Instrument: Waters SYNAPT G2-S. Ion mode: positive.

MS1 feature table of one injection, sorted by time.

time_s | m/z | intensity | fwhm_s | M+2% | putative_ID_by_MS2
638 | 726.458 | 3.9e3 | 33 | - |
638 | 762.493 | 3.6e3 | 36 | - |
638 | 695.453 | 3.3e3 | 26 | - |
638 | 800.527 | 3.3e3 | 62 | - |
638 | 754.883 | 3.0e3 | 17 | - |
638 | 785.488 | 3.0e3 | 21 | - |
638 | 768.309 | 3.0e3 | 66 | - |
638 | 716.464 | 2.9e3 | 79 | - |
638 | 814.514 | 2.8e3 | 54 | - |
638 | 741.459 | 2.7e3 | 38 | - |
638 | 684.433 | 2.6e3 | 67 | - |
638 | 801.520 | 2.6e3 | 66 | - |
638 | 724.453 | 2.6e3 | 29 | - |
638 | 746.284 | 2.5e3 | 38 | - |
638 | 794.605 | 2.4e3 | 21 | - |
638 | 754.685 | 2.2e3 | 43 | - |
638 | 755.086 | 2.2e3 | 46 | - |
638 | 826.513 | 2.0e3 | 58 | - |
638 | 796.309 | 1.9e3 | 38 | - |
638 | 730.289 | 1.9e3 | 46 | - |
643 | 737.471 | 4.1e3 | 45 | - |
643 | 775.493 | 3.8e3 | 50 | - |
643 | 754.486 | 3.5e3 | 33 | - |
643 | 802.515 | 3.0e3 | 37 | - |
643 | 843.538 | 3.0e3 | 21 | - |
643 | 784.303 | 2.9e3 | 29 | - |
643 | 803.520 | 2.8e3 | 54 | - |
643 | 760.485 | 2.8e3 | 54 | - |
643 | 724.472 | 2.4e3 | 29 | - |
643 | 689.438 | 2.4e3 | 63 | - |
643 | 805.110 | 2.4e3 | 29 | - |
643 | 680.445 | 2.4e3 | 58 | - |
643 | 755.282 | 2.3e3 | 24 | - |
643 | 778.506 | 2.1e3 | 38 | - |
643 | 766.689 | 1.9e3 | 21 | - |
647 | 834.599 | 2.3e4 | 33 | 18 | C48H85NO8P+
647 | 747.475 | 3.6e3 | 53 | - |
647 | 770.486 | 3.4e3 | 61 | - |
647 | 785.511 | 3.3e3 | 62 | - |
647 | 748.477 | 3.3e3 | 54 | - |
647 | 758.479 | 3.2e3 | 46 | - |
647 | 703.439 | 3.2e3 | 58 | - |
647 | 789.513 | 2.9e3 | 70 | - |
647 | 701.446 | 2.6e3 | 46 | - |
647 | 737.273 | 2.4e3 | 49 | - |
647 | 836.529 | 1.9e3 | 66 | - |
647 | 664.423 | 1.9e3 | 17 | - |
647 | 787.516 | 1.8e3 | 70 | - |
655 | 702.448 | 3.4e3 | 62 | - |
655 | 779.491 | 3.1e3 | 33 | - |
655 | 816.538 | 2.8e3 | 29 | - |
655 | 690.446 | 2.3e3 | 46 | - |
655 | 760.496 | 2.2e3 | 83 | - |
655 | 718.466 | 2.0e3 | 29 | - |
655 | 765.298 | 2.0e3 | 42 | - |
655 | 811.534 | 1.8e3 | 46 | - |
660 | 729.471 | 3.9e3 | 36 | - |
660 | 756.498 | 3.5e3 | 24 | - |
660 | 709.463 | 3.0e3 | 65 | - |
660 | 743.472 | 3.0e3 | 49 | - |
660 | 809.533 | 2.9e3 | 70 | - |
660 | 698.442 | 2.8e3 | 73 | - |
660 | 788.516 | 2.7e3 | 37 | - |
660 | 812.537 | 2.5e3 | 66 | - |
660 | 785.496 | 2.5e3 | 44 | - |
660 | 781.296 | 2.5e3 | 46 | - |
660 | 676.432 | 2.5e3 | 82 | - |
660 | 756.698 | 2.2e3 | 29 | - |
660 | 741.487 | 2.2e3 | 53 | - |
660 | 766.293 | 2.2e3 | 24 | - |
660 | 740.488 | 2.2e3 | 51 | - |
660 | 710.855 | 2.1e3 | 17 | - |
660 | 778.304 | 2.1e3 | 24 | - |
660 | 740.273 | 2.1e3 | 41 | - |
660 | 768.590 | 2.1e3 | 17 | - |
660 | 724.462 | 2.0e3 | 78 | - |
660 | 816.514 | 1.8e3 | 58 | - |
660 | 791.527 | 1.7e3 | 37 | - |
664 | 799.510 | 3.4e3 | 46 | - |
664 | 714.457 | 3.0e3 | 24 | - |
664 | 708.446 | 3.0e3 | 46 | - |
664 | 757.487 | 2.6e3 | 42 | - |
664 | 744.474 | 2.3e3 | 36 | - |
664 | 798.506 | 2.1e3 | 29 | - |
664 | 782.486 | 1.9e3 | 24 | - |
664 | 682.429 | 1.9e3 | 37 | - |
667 | 808.531 | 1.9e3 | 37 | - |
667 | 752.469 | 1.9e3 | 29 | - |
672 | 312.326 | 2.5e6 | 17 | - |
672 | 831.522 | 1.9e3 | 41 | - |
676 | 738.486 | 2.4e3 | 20 | - |
676 | 823.533 | 2.3e3 | 37 | - |
676 | 441.297 | 2.2e3 | 17 | - |
676 | 777.488 | 1.7e3 | 36 | - |
681 | 639.494 | 4.0e3 | 45 | - |
681 | 769.487 | 2.9e3 | 78 | - |
681 | 722.463 | 2.8e3 | 58 | - |
681 | 713.454 | 1.9e3 | 29 | - |
681 | 765.308 | 1.9e3 | 29 | - |
681 | 839.537 | 1.8e3 | 54 | - |
